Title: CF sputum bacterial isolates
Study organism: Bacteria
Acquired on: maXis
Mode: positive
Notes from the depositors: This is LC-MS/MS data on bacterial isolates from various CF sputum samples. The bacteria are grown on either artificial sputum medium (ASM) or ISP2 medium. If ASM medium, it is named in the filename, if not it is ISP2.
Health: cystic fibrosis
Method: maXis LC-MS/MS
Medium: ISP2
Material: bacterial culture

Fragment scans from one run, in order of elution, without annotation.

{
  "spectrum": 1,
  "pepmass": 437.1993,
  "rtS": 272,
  "peakList": [[95.0778, 863], [117.0884, 681], [142.0538, 530], [158.9903, 560], [183.0779, 666], [205.0683, 756], [207.1106, 696], [216.8840, 666], [218.0782, 635], [222.0153, 560], [227.0866, 817], [269.0590, 575], [276.9352, 878], [277.9526, 772], [303.0959, 772], [303.1186, 681], [304.1220, 651], [304.9206, 711], [332.8719, 984], [333.1877, 742], [341.1885, 817], [353.2240, 802], [354.2247, 681], [355.2365, 847], [356.7192, 696], [371.1836, 787], [373.1718, 711], [373.3563, 726], [375.2039, 605], [378.9901, 999], [385.7321, 560], [391.1842, 832], [405.1687, 787], [406.9207, 711], [409.1552, 742], [425.1815, 681]]
}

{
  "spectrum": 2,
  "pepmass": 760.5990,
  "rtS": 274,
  "peakList": [[141.8666, 55], [146.9811, 59], [165.8848, 76], [166.0591, 47], [184.0666, 999], [184.2212, 50], [185.0713, 99], [186.1137, 47], [226.9548, 49], [243.1249, 52], [247.0526, 66], [292.7631, 54], [299.0707, 58], [333.0680, 50], [369.1893, 60], [437.1962, 49], [451.9739, 55], [502.5045, 42], [506.5398, 43], [534.8206, 60], [540.9669, 58], [544.8237, 51], [559.1644, 46], [593.1826, 51], [596.8419, 59], [598.1646, 55], [598.8461, 55], [612.7728, 45], [631.3357, 51], [632.6862, 47], [644.3900, 54], [698.4898, 137], [699.5050, 49], [735.7281, 43], [756.5366, 59], [758.5561, 49]]
}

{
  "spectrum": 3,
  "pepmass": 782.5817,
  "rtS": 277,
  "peakList": [[158.9572, 369], [162.0424, 378], [182.0559, 387], [183.9129, 270], [184.0711, 999], [280.1254, 342], [288.9212, 432], [329.1967, 387], [365.2231, 270], [367.0734, 540], [390.3016, 315], [434.1375, 351], [437.1939, 459], [467.2547, 297], [470.1708, 459], [488.1346, 531], [490.8682, 324], [577.5130, 306], [578.7377, 405], [590.1077, 378], [599.4821, 324], [600.5104, 351], [616.3219, 423], [634.3416, 531], [659.3167, 441], [666.7449, 279], [689.5981, 387], [713.2296, 270], [722.5476, 369], [723.4778, 360], [723.5213, 396], [724.4957, 603], [727.8196, 279], [748.0976, 396], [780.3702, 288], [780.5370, 360]]
}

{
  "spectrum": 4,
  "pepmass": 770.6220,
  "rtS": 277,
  "peakList": [[128.9461, 151], [129.9784, 126], [147.1155, 146], [165.0474, 168], [184.0655, 999], [185.0824, 148], [195.0030, 151], [211.1438, 114], [216.0579, 83], [233.1219, 163], [235.2349, 166], [245.1105, 151], [351.7380, 83], [355.2467, 114], [438.1887, 97], [439.2305, 103], [451.1354, 148], [453.1195, 131], [491.1547, 148], [501.1479, 97], [513.7821, 140], [563.5323, 86], [568.7111, 143], [573.4895, 91], [586.0886, 160], [610.7925, 154], [611.8994, 120], [612.7905, 123], [624.2152, 114], [675.2640, 97], [708.5139, 94], [712.7249, 103], [731.2750, 151], [732.8738, 177], [757.5468, 83], [767.6120, 180]]
}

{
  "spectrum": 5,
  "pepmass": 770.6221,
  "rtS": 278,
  "peakList": [[107.9596, 119], [146.9781, 113], [159.9321, 125], [162.8997, 130], [184.0667, 999], [185.0724, 178], [265.9443, 145], [281.1088, 151], [337.1024, 154], [350.1206, 142], [412.8045, 71], [420.1413, 74], [437.1890, 125], [443.8378, 130], [453.1620, 86], [454.1664, 110], [455.1633, 95], [501.0814, 130], [501.1526, 127], [509.8664, 184], [521.0823, 110], [556.8647, 119], [563.8113, 157], [566.0386, 74], [578.7762, 122], [601.8815, 77], [617.7999, 110], [648.7845, 86], [648.8859, 142], [667.7989, 145], [709.5049, 86], [724.1105, 80], [766.5709, 83], [767.2376, 130], [767.5627, 92], [768.5639, 122]]
}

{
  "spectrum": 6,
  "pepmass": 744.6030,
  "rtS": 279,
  "peakList": [[107.9575, 145], [153.0087, 145], [160.0907, 110], [173.0848, 161], [184.0669, 999], [185.0697, 255], [239.2311, 135], [251.1277, 135], [270.9906, 227], [300.9066, 142], [319.1847, 170], [337.2741, 161], [352.1599, 129], [364.2848, 117], [373.2055, 145], [405.9211, 113], [409.0979, 180], [416.2273, 113], [431.8152, 110], [437.2191, 145], [439.1932, 101], [461.6637, 183], [497.1743, 113], [516.8626, 123], [520.8052, 167], [535.4589, 139], [540.3085, 123], [550.4886, 129], [566.7915, 167], [605.5609, 145], [607.5568, 113], [612.1163, 158], [637.1210, 113], [653.2670, 173], [684.4879, 132], [742.0374, 129]]
}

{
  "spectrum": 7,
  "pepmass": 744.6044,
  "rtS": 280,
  "peakList": [[96.0307, 73], [166.0767, 103], [184.0666, 999], [185.0778, 153], [233.2376, 69], [267.2633, 117], [309.1243, 69], [325.3099, 137], [333.1980, 110], [384.8176, 75], [401.0097, 80], [413.2292, 80], [413.2656, 89], [426.1617, 73], [437.1882, 98], [464.3395, 110], [469.2570, 85], [471.2978, 89], [472.1361, 89], [482.3543, 114], [487.1684, 94], [522.5458, 73], [525.1733, 91], [528.9050, 114], [537.5165, 87], [561.2209, 87], [588.6592, 121], [602.8143, 75], [605.5486, 105], [606.5356, 89], [628.7025, 119], [678.0955, 85], [699.5297, 91], [741.0244, 80], [741.9563, 85], [742.5850, 94]]
}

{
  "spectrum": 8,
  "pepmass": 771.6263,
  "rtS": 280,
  "peakList": [[125.0271, 104], [141.1207, 119], [156.0285, 104], [158.9574, 104], [165.0475, 136], [184.0682, 999], [185.0749, 126], [262.9225, 97], [296.2621, 94], [354.2877, 89], [364.9877, 119], [366.1365, 94], [379.1947, 92], [550.4841, 114], [587.5880, 124], [593.9325, 74], [596.1553, 79], [596.2281, 89], [597.4871, 89], [601.5254, 114], [619.3242, 89], [624.8969, 107], [631.5424, 124], [638.2869, 99], [644.7774, 129], [645.0704, 82], [646.4911, 89], [654.7834, 89], [684.1342, 74], [690.8532, 109], [701.6677, 126], [710.4858, 84], [725.8249, 94], [746.9015, 94], [750.1511, 82], [771.6252, 126]]
}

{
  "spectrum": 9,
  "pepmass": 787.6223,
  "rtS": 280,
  "peakList": [[137.0357, 135], [158.9574, 132], [162.9836, 153], [173.0482, 99], [184.0684, 999], [185.0696, 132], [185.0941, 156], [188.0781, 96], [189.0891, 111], [197.1427, 153], [215.0999, 126], [223.0834, 84], [299.0906, 177], [304.1700, 156], [304.2568, 135], [365.2234, 108], [437.1818, 141], [438.1849, 147], [470.1582, 120], [475.2321, 129], [494.2288, 114], [543.1658, 120], [568.8635, 96], [574.7723, 102], [584.8278, 135], [593.3459, 138], [603.5366, 123], [604.5448, 132], [604.7698, 120], [605.5380, 204], [635.9266, 78], [672.1867, 108], [783.5643, 114], [784.5838, 81], [785.4144, 105], [785.5649, 138]]
}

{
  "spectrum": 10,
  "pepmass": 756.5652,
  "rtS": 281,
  "peakList": [[98.9836, 103], [184.0675, 999], [185.0738, 191], [190.9624, 85], [226.9454, 94], [289.1143, 85], [338.2653, 90], [340.2722, 235], [341.2883, 69], [342.2914, 65], [357.2073, 60], [383.0946, 60], [395.2339, 60], [420.3210, 62], [437.1882, 210], [437.2236, 108], [453.1624, 88], [458.2675, 58], [479.3311, 69], [517.1796, 80], [534.8242, 62], [551.5095, 57], [573.4736, 85], [574.4769, 67], [577.0692, 62], [577.3081, 57], [583.7556, 87], [593.3801, 103], [603.2494, 74], [604.9609, 72], [607.7142, 72], [629.3813, 87], [651.2452, 76], [697.4737, 65], [698.4745, 81], [707.8158, 65]]
}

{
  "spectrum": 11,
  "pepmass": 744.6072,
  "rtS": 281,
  "peakList": [[116.0635, 134], [123.9372, 155], [132.0693, 131], [135.9873, 110], [181.1284, 107], [184.0292, 152], [184.0666, 999], [184.1075, 161], [208.2169, 131], [226.9469, 149], [266.0548, 113], [329.1610, 116], [332.9439, 146], [339.2870, 283], [352.8587, 113], [373.9518, 107], [392.8287, 122], [435.1211, 149], [437.1953, 107], [466.0347, 122], [470.3310, 113], [488.6980, 131], [507.9099, 122], [527.7802, 125], [530.2971, 107], [575.5026, 113], [601.4963, 107], [602.5508, 116], [605.5536, 222], [606.5501, 137], [615.3796, 161], [658.8067, 107], [674.4895, 137], [683.4893, 158], [700.8145, 110], [730.1948, 149]]
}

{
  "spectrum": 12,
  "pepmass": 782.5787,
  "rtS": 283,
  "peakList": [[120.0760, 310], [184.0665, 999], [252.9441, 204], [337.2744, 185], [338.2690, 254], [359.0522, 208], [368.3115, 231], [370.3095, 157], [389.2998, 250], [416.8366, 208], [430.8404, 162], [437.1804, 245], [445.3651, 153], [496.1194, 222], [497.1968, 217], [509.0944, 162], [527.3460, 245], [530.8837, 176], [531.8284, 254], [543.2495, 166], [553.0920, 157], [557.5555, 254], [574.8250, 314], [577.5256, 166], [584.2316, 282], [599.4966, 199], [607.5670, 166], [634.8486, 162], [668.9103, 157], [688.9983, 153], [689.7244, 162], [718.1378, 190], [723.5071, 213], [724.4684, 162], [730.0712, 208], [738.7355, 305]]
}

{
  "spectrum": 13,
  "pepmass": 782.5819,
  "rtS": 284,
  "peakList": [[68.9885, 147], [118.1131, 161], [146.9729, 290], [184.0663, 999], [227.0982, 166], [337.2744, 161], [361.1778, 189], [365.1361, 147], [368.3112, 221], [389.2995, 184], [437.1902, 184], [451.1908, 235], [467.0402, 207], [467.2423, 207], [487.8671, 189], [516.2615, 152], [526.0264, 180], [533.9595, 272], [537.2147, 239], [539.7956, 212], [577.5072, 175], [578.5277, 157], [581.3018, 253], [599.5461, 157], [600.5111, 180], [618.2059, 161], [628.4183, 170], [634.3173, 207], [660.3191, 235], [672.7493, 230], [683.3853, 180], [690.0275, 166], [721.8320, 262], [723.4365, 249], [723.4931, 290], [724.5074, 207]]
}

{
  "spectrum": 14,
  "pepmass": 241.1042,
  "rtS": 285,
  "peakList": [[83.0862, 88], [85.9691, 63], [101.8688, 81], [118.9341, 67], [119.0752, 59], [129.0616, 75], [130.0576, 162], [144.0740, 87], [146.0547, 175], [147.1375, 75], [151.8151, 95], [154.0319, 22], [158.0491, 69], [159.0620, 999], [159.1231, 60], [160.0707, 55], [161.0716, 51], [168.0727, 60], [170.0930, 88], [172.0705, 454], [173.0750, 70], [174.0837, 30], [183.0589, 60], [183.0939, 54], [184.0679, 343], [185.0736, 188], [186.0863, 59], [186.1948, 54], [187.0918, 82], [196.0048, 82], [198.0182, 42], [198.0857, 283], [210.1219, 22], [221.0437, 60]]
}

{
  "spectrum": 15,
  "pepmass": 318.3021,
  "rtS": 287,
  "peakList": [[77.0639, 49], [88.0703, 66], [102.0821, 110], [106.0774, 102], [107.8564, 85], [120.0368, 69], [123.0397, 69], [123.1059, 66], [124.1656, 84], [161.9668, 30], [183.0240, 79], [198.9798, 68], [219.0517, 76], [224.0952, 46], [233.9860, 50], [237.1067, 49], [254.2370, 66], [254.8909, 77], [256.2596, 999], [257.2629, 249], [258.1476, 84], [258.2594, 74], [259.0850, 65], [261.1065, 60], [262.8713, 47], [266.0648, 43], [273.0024, 63], [300.2827, 22], [301.2903, 54], [316.3143, 63], [318.2989, 106]]
}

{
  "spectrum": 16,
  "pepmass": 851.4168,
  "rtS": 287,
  "peakList": [[145.0429, 202], [203.0701, 312], [232.9250, 144], [272.0237, 322], [288.9117, 58], [313.2697, 269], [378.2001, 207], [392.2693, 207], [435.8646, 120], [437.1893, 999], [438.1976, 221], [438.4104, 53], [439.1908, 221], [440.9928, 101], [483.2948, 230], [496.1198, 115], [504.2581, 183], [520.2250, 101], [524.7911, 211], [577.5668, 207], [589.8286, 322], [591.4581, 72], [609.0544, 125], [630.1557, 139], [654.7435, 221], [710.1686, 178], [723.4907, 192], [766.5500, 168], [774.9623, 110], [784.5737, 130], [807.9956, 173], [808.0521, 187]]
}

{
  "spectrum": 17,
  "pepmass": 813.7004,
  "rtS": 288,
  "peakList": [[107.9618, 198], [161.2080, 179], [165.0809, 221], [184.0687, 999], [204.0806, 137], [207.9917, 160], [308.1179, 149], [315.1210, 210], [333.0675, 160], [368.1344, 179], [396.3344, 183], [397.3529, 168], [398.2021, 168], [437.1859, 198], [438.2019, 191], [478.3648, 187], [522.8464, 172], [525.2968, 126], [541.8872, 164], [579.9597, 133], [603.8361, 149], [605.5485, 168], [627.5261, 153], [629.5397, 179], [630.6100, 153], [651.8294, 202], [688.7584, 175], [698.2941, 175], [725.5092, 191], [743.8005, 164], [751.5201, 187], [756.5607, 172], [787.6190, 149], [793.5095, 168], [811.4600, 206], [811.6058, 149]]
}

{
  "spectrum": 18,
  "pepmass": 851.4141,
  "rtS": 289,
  "peakList": [[64.0510, 271], [104.0959, 149], [146.9758, 215], [184.0636, 205], [207.0559, 93], [226.9424, 131], [323.8907, 229], [436.9742, 191], [437.1880, 999], [437.3236, 187], [437.5275, 201], [438.1947, 779], [438.2269, 257], [439.0561, 37], [439.1061, 117], [439.1895, 177], [472.0414, 168], [480.3380, 238], [540.8641, 224], [557.1236, 205], [578.5184, 191], [592.5664, 215], [647.1343, 168], [661.2348, 112], [670.1616, 187], [715.2513, 224], [740.7109, 196], [756.5463, 182], [757.5425, 215], [771.9519, 191], [782.5722, 373], [784.5956, 168], [790.5587, 112], [813.2803, 205], [849.5109, 271]]
}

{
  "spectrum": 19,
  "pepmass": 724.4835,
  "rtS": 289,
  "peakList": [[175.0721, 178], [184.0670, 330], [185.0645, 171], [291.1987, 156], [296.2520, 174], [300.1550, 189], [307.1791, 149], [328.8256, 124], [352.7056, 247], [361.1931, 145], [363.1393, 145], [385.3020, 171], [392.1312, 131], [405.9536, 185], [415.1974, 127], [437.1896, 999], [437.2653, 164], [438.2005, 261], [440.1783, 120], [442.8705, 189], [449.7216, 182], [451.1953, 178], [453.1562, 229], [462.4939, 138], [464.2742, 131], [491.1114, 145], [507.1974, 124], [549.7332, 153], [553.1625, 153], [553.6914, 218], [608.9068, 127], [622.2890, 160], [650.1086, 185], [664.2003, 138], [692.8057, 120], [701.3732, 131]]
}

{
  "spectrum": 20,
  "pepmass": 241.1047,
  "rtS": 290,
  "peakList": [[51.9502, 50], [111.0346, 41], [121.1158, 35], [130.0587, 81], [132.0714, 40], [141.8400, 39], [143.0677, 47], [144.0356, 41], [146.0556, 34], [149.0039, 47], [153.1489, 48], [158.0554, 44], [158.9522, 49], [159.0616, 999], [160.0327, 62], [160.0678, 160], [168.0773, 45], [171.8931, 42], [172.0706, 144], [173.0776, 184], [177.0333, 37], [184.0714, 157], [185.0784, 57], [186.0857, 173], [186.9201, 45], [187.0861, 35], [198.0841, 176], [199.0897, 72], [200.0670, 39], [200.1036, 37], [203.2512, 47], [222.0206, 43]]
}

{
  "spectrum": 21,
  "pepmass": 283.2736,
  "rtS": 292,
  "peakList": [[121.0941, 879], [143.0798, 405], [144.0382, 370], [145.0596, 560], [147.1157, 413], [159.0598, 999], [171.0648, 336], [173.0770, 301], [182.1098, 267], [183.1477, 362], [184.0751, 95], [210.0584, 344], [211.0689, 482], [212.0615, 336], [263.1550, 456]]
}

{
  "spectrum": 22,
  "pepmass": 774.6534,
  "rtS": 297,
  "peakList": [[98.9776, 361], [104.0958, 298], [161.1118, 354], [184.0399, 257], [184.0673, 999], [185.0670, 708], [226.9501, 444], [227.9540, 465], [256.0576, 291], [264.2533, 278], [265.9508, 319], [275.2783, 361], [340.2770, 257], [341.2832, 354], [363.0251, 270], [379.9504, 375], [403.2318, 354], [407.2891, 326], [421.0349, 305], [437.1817, 264], [453.1578, 250], [492.9026, 257], [500.2845, 298], [501.1883, 319], [503.1277, 257], [514.2064, 395], [526.3000, 257], [555.3915, 298], [569.3949, 270], [589.5475, 354], [591.5342, 291], [592.5394, 298], [627.8694, 326], [644.0550, 416], [664.2714, 264], [772.6367, 278]]
}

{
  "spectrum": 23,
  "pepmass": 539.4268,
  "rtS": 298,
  "peakList": [[124.1123, 66], [131.0766, 64], [136.0871, 47], [144.8680, 68], [153.0064, 52], [209.0245, 52], [218.9102, 66], [265.1016, 75], [266.1503, 231], [267.1496, 69], [267.2407, 65], [282.1608, 57], [284.1638, 97], [292.8987, 58], [293.1678, 55], [295.0717, 61], [296.1493, 51], [296.2523, 999], [297.2550, 158], [299.2594, 70], [331.8993, 58], [339.0452, 62], [342.8327, 50], [348.8377, 59], [361.0493, 90], [368.0160, 73], [376.2137, 51], [384.8607, 72], [412.8614, 61], [419.4120, 72], [436.0471, 57], [437.2153, 69], [449.1942, 66], [463.8554, 54], [478.3166, 54], [537.2886, 68]]
}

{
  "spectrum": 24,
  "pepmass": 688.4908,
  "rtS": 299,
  "peakList": [[196.0214, 58], [196.9138, 51], [249.1267, 68], [259.0752, 58], [272.1909, 72], [273.2127, 79], [274.1771, 125], [274.2694, 999], [275.2705, 232], [276.2758, 65], [276.2850, 55], [276.2944, 99], [277.2958, 56], [277.8295, 56], [278.8951, 79], [296.2475, 164], [303.2999, 79], [316.8822, 65], [333.2127, 58], [353.0381, 55], [366.1824, 51], [376.9202, 46], [379.1523, 109], [403.0844, 79], [413.2577, 85], [422.8538, 92], [438.1935, 50], [485.0281, 73], [488.8521, 58], [512.2912, 61], [523.4652, 53], [554.2204, 44], [563.2451, 60], [616.8019, 96], [623.3117, 63], [684.4312, 48]]
}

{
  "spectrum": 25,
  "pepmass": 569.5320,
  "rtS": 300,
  "peakList": [[70.0653, 71], [124.0724, 123], [126.1667, 65], [164.9096, 87], [198.0882, 71], [219.1281, 75], [220.9266, 117], [238.9114, 97], [238.9790, 99], [244.1679, 95], [266.1587, 46], [274.1409, 67], [296.2508, 999], [297.2556, 198], [318.2934, 109], [324.7004, 28], [328.9518, 129], [339.2101, 83], [342.2952, 71], [342.8401, 97], [357.2300, 69], [364.8625, 99], [371.1103, 119], [385.0286, 97], [390.8832, 67], [411.8434, 57], [437.1905, 99], [440.1907, 73], [447.0842, 93], [455.8092, 107], [498.8398, 93], [501.1531, 54], [521.1509, 115], [534.3137, 67]]
}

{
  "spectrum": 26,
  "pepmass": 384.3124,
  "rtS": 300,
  "peakList": [[98.9817, 714], [109.0623, 809], [124.9961, 809], [137.1243, 714], [152.1045, 935], [158.9750, 714], [174.8274, 666], [175.1090, 856], [189.0564, 682], [196.9027, 619], [200.9125, 983], [203.9101, 587], [216.9335, 714], [232.0239, 650], [245.1108, 666], [275.1234, 793], [286.2966, 587], [300.8965, 793], [303.9551, 777], [305.9599, 555], [321.0325, 555], [330.2304, 175], [341.0829, 714], [341.2453, 999], [347.2528, 460], [349.2132, 190], [380.1602, 492]]
}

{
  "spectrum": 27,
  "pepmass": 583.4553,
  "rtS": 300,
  "peakList": [[120.0738, 155], [147.0723, 116], [169.1135, 102], [189.0673, 138], [212.0992, 149], [234.8205, 138], [236.8983, 133], [250.0886, 136], [261.0581, 80], [268.1815, 147], [269.0097, 166], [299.1183, 55], [299.1941, 130], [305.0244, 138], [310.2697, 127], [315.8525, 105], [322.8960, 89], [340.2798, 999], [341.2860, 531], [343.2197, 53], [343.9130, 61], [344.8914, 91], [350.8771, 111], [351.2536, 138], [369.4449, 122], [381.2394, 119], [437.1978, 100], [437.2087, 166], [453.1921, 172], [463.0160, 102], [467.8448, 97], [479.0656, 116], [508.8611, 83], [518.3840, 86], [523.7931, 100], [573.5332, 102]]
}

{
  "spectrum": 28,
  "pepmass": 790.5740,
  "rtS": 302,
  "peakList": [[151.1417, 109], [156.9769, 95], [159.9549, 97], [162.0325, 90], [163.1437, 101], [184.0668, 999], [185.0752, 80], [186.0672, 99], [232.1057, 93], [264.1371, 107], [265.2421, 97], [352.2648, 84], [352.2909, 103], [354.2841, 109], [388.8914, 109], [396.9802, 78], [418.4387, 69], [422.9193, 78], [440.8964, 84], [488.9444, 84], [589.5625, 80], [594.0686, 118], [603.5313, 242], [603.6307, 107], [604.4473, 118], [604.5336, 82], [605.5449, 515], [606.2193, 90], [606.5489, 229], [715.7301, 109], [724.3145, 76], [732.2663, 90], [733.5266, 95], [747.7667, 107], [787.2224, 97], [788.6222, 95]]
}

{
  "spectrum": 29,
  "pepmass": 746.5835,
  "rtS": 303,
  "peakList": [[135.9131, 225], [177.1050, 164], [184.0685, 737], [185.0698, 177], [250.1200, 133], [268.2694, 106], [288.9250, 188], [300.1549, 164], [309.1314, 116], [331.3304, 109], [340.2825, 235], [384.3027, 157], [437.2009, 170], [519.7210, 92], [535.8599, 140], [538.5391, 123], [553.0781, 160], [559.7751, 147], [561.8010, 119], [575.5137, 119], [575.5503, 208], [577.5185, 112], [588.1768, 130], [593.2977, 242], [597.3317, 201], [603.5328, 123], [605.5437, 999], [606.5463, 518], [606.5866, 239], [607.5531, 150], [607.8564, 106], [623.3663, 99], [666.1295, 130], [696.7070, 102], [725.3750, 140], [744.5847, 262]]
}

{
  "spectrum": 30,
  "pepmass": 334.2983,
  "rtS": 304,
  "peakList": [[100.0673, 323], [102.0836, 205], [118.0783, 256], [120.0366, 236], [130.9306, 225], [132.0939, 476], [137.0519, 246], [162.0471, 318], [162.1056, 312], [163.1054, 154], [190.9456, 133], [199.0074, 266], [204.9281, 282], [205.1105, 159], [210.2283, 277], [214.2048, 46], [225.1472, 210], [242.0487, 169], [242.2463, 420], [243.2411, 287], [250.1494, 266], [251.1780, 159], [252.7128, 41], [266.9411, 230], [275.9718, 230], [283.8841, 51], [286.2701, 999], [290.8859, 292], [293.0651, 307], [300.1889, 205], [316.2707, 184], [317.2892, 195], [332.2069, 195], [332.2504, 220]]
}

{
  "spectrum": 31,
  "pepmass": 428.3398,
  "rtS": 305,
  "peakList": [[119.0789, 86], [130.0602, 133], [134.0867, 89], [135.0728, 114], [162.0501, 86], [162.9403, 120], [164.9146, 137], [169.1677, 105], [222.0740, 44], [240.0349, 169], [240.2260, 89], [244.2613, 122], [245.9492, 70], [264.2630, 89], [286.1010, 101], [293.0687, 84], [306.2589, 67], [312.1855, 84], [329.1788, 59], [333.1143, 72], [339.2129, 97], [349.1681, 93], [360.1460, 112], [366.8639, 110], [370.8224, 65], [371.1903, 82], [377.7353, 51], [387.2449, 70], [388.2478, 99], [399.8390, 97], [417.8362, 135], [425.2994, 82], [426.4490, 61], [428.3344, 999]]
}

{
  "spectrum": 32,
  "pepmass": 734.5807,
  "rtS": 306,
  "peakList": [[162.0653, 132], [184.0673, 668], [185.0750, 124], [197.9704, 148], [218.7481, 121], [224.8877, 151], [226.9452, 110], [289.9401, 100], [317.3141, 189], [318.2931, 100], [319.2806, 156], [331.9026, 105], [332.9618, 162], [338.9313, 132], [340.2916, 156], [353.1425, 127], [382.0824, 113], [394.7195, 94], [431.1333, 89], [437.1900, 999], [438.1934, 256], [439.2116, 102], [463.9106, 94], [472.1488, 121], [473.8234, 89], [483.2415, 172], [485.8517, 116], [492.2975, 135], [497.3372, 92], [513.8274, 102], [570.3447, 170], [616.7371, 154], [651.1431, 105], [663.1539, 135], [667.4492, 140], [669.8826, 151]]
}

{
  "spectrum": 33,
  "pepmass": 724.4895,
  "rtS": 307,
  "peakList": [[107.9617, 54], [133.0795, 77], [156.0310, 52], [171.1558, 54], [184.0669, 127], [243.8818, 78], [248.0819, 62], [250.8410, 54], [280.1656, 48], [288.9248, 54], [299.1732, 57], [299.7448, 72], [305.0208, 53], [310.2762, 61], [313.0193, 64], [325.0301, 62], [344.1933, 93], [358.1027, 48], [385.1377, 52], [409.1584, 80], [427.2878, 73], [436.7576, 46], [437.1909, 999], [437.2609, 46], [438.1956, 301], [439.1966, 106], [458.2205, 57], [490.8333, 57], [504.7938, 56], [551.5396, 76], [557.7808, 53], [624.5588, 65], [628.2585, 52], [629.1216, 50], [666.3346, 61], [706.3448, 64]]
}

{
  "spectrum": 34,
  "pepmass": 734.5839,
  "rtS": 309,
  "peakList": [[175.0246, 103], [184.0669, 999], [185.0670, 92], [226.9483, 141], [288.2743, 119], [288.9147, 111], [308.3308, 171], [310.2587, 138], [316.3192, 79], [337.6873, 179], [363.1846, 90], [394.1389, 87], [410.8546, 98], [413.1044, 109], [437.1906, 567], [438.2014, 106], [439.1935, 81], [451.2209, 128], [453.1707, 130], [454.1666, 125], [479.2744, 106], [490.0976, 79], [492.9717, 119], [521.3505, 81], [555.1293, 84], [561.7396, 149], [590.5481, 111], [591.5262, 84], [591.5688, 130], [591.6075, 81], [599.1467, 100], [618.9084, 95], [637.8799, 119], [657.8367, 92], [698.4778, 119], [729.0286, 111]]
}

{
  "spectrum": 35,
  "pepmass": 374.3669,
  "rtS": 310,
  "peakList": [[50.9413, 240], [135.9386, 98], [150.1007, 224], [175.1432, 235], [181.9783, 240], [195.1088, 49], [250.9356, 136], [255.1322, 213], [256.9787, 284], [286.1114, 169], [289.0230, 240], [290.7066, 33], [294.0166, 366], [300.0550, 262], [312.3242, 999], [313.1920, 240], [313.3434, 262], [314.3303, 197], [315.2975, 224], [319.0712, 55], [323.2428, 186], [336.3141, 213], [354.3365, 213], [357.2750, 71], [357.3540, 246]]
}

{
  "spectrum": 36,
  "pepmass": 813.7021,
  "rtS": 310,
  "peakList": [[135.0007, 118], [142.0678, 93], [157.9556, 95], [165.8281, 100], [184.0669, 999], [185.0725, 116], [207.9935, 91], [256.0833, 81], [265.1761, 79], [274.0904, 112], [332.9476, 75], [339.2834, 102], [341.3167, 85], [356.1252, 73], [364.2851, 138], [366.1329, 91], [396.3467, 128], [397.3370, 73], [437.1835, 211], [438.0352, 95], [454.1667, 122], [535.9889, 93], [536.8368, 75], [603.5134, 85], [629.5424, 189], [630.5767, 83], [631.5432, 126], [632.5848, 100], [633.5811, 108], [673.6373, 83], [680.9275, 73], [710.0938, 81], [729.7542, 79], [757.0551, 79], [797.5046, 75], [810.5815, 87]]
}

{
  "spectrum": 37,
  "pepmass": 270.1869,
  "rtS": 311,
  "peakList": [[81.9817, 63], [111.8461, 89], [120.0694, 94], [130.0614, 108], [133.9670, 111], [135.0736, 125], [136.0523, 101], [138.9968, 91], [143.0655, 140], [156.0708, 106], [159.0351, 82], [159.0620, 999], [160.0706, 108], [164.0827, 77], [170.9789, 188], [172.0713, 782], [173.0808, 195], [173.1058, 125], [174.0783, 89], [174.1833, 63], [178.8887, 34], [183.0668, 101], [184.0681, 472], [185.0742, 330], [186.0793, 120], [198.0864, 171], [198.1161, 79], [199.0919, 132], [210.0872, 106], [212.0991, 58], [213.0244, 111], [216.9158, 104], [226.1158, 70], [244.9176, 130], [248.9068, 91], [250.0789, 152]]
}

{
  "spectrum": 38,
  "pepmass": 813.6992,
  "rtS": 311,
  "peakList": [[117.9617, 113], [120.9627, 129], [121.9275, 131], [168.0594, 105], [175.8231, 197], [184.0686, 999], [185.0645, 155], [186.0725, 100], [203.0982, 121], [207.9929, 355], [208.9927, 103], [226.0010, 100], [274.0946, 155], [311.2126, 121], [330.9284, 166], [337.2652, 103], [355.1870, 87], [396.3063, 95], [397.2614, 145], [397.3447, 95], [398.3487, 113], [401.1651, 126], [402.2936, 163], [415.1281, 116], [422.3710, 126], [433.8436, 103], [437.2006, 108], [439.2151, 158], [594.0876, 116], [605.5529, 92], [606.5521, 89], [628.5252, 110], [630.5646, 105], [632.9799, 137], [656.9540, 92], [689.5622, 105]]
}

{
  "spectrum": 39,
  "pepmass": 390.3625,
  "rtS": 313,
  "peakList": [[52.9070, 309], [110.9823, 215], [186.9148, 241], [188.9113, 302], [193.0907, 275], [195.0253, 416], [232.1329, 282], [234.9270, 67], [239.1111, 261], [240.1244, 114], [257.2657, 54], [277.0539, 268], [284.2936, 235], [290.1978, 255], [292.8985, 349], [296.1970, 255], [303.1264, 369], [314.1220, 194], [328.3166, 999], [329.3125, 101], [339.8771, 208], [370.8762, 309], [388.1108, 282], [390.3602, 235]]
}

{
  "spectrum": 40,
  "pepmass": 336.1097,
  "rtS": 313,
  "peakList": [[99.8704, 188], [121.0919, 265], [128.1341, 260], [128.9349, 221], [144.9541, 315], [154.9369, 248], [161.0891, 243], [162.0505, 999], [163.0529, 558], [169.8179, 232], [174.0573, 243], [205.1221, 199], [206.8926, 199], [217.1151, 149], [224.1276, 210], [235.8489, 309], [237.9741, 265], [238.9081, 149], [239.0866, 237], [239.1542, 55], [258.8990, 270], [299.1801, 243], [310.9143, 232], [314.8206, 254], [324.3704, 199]]
}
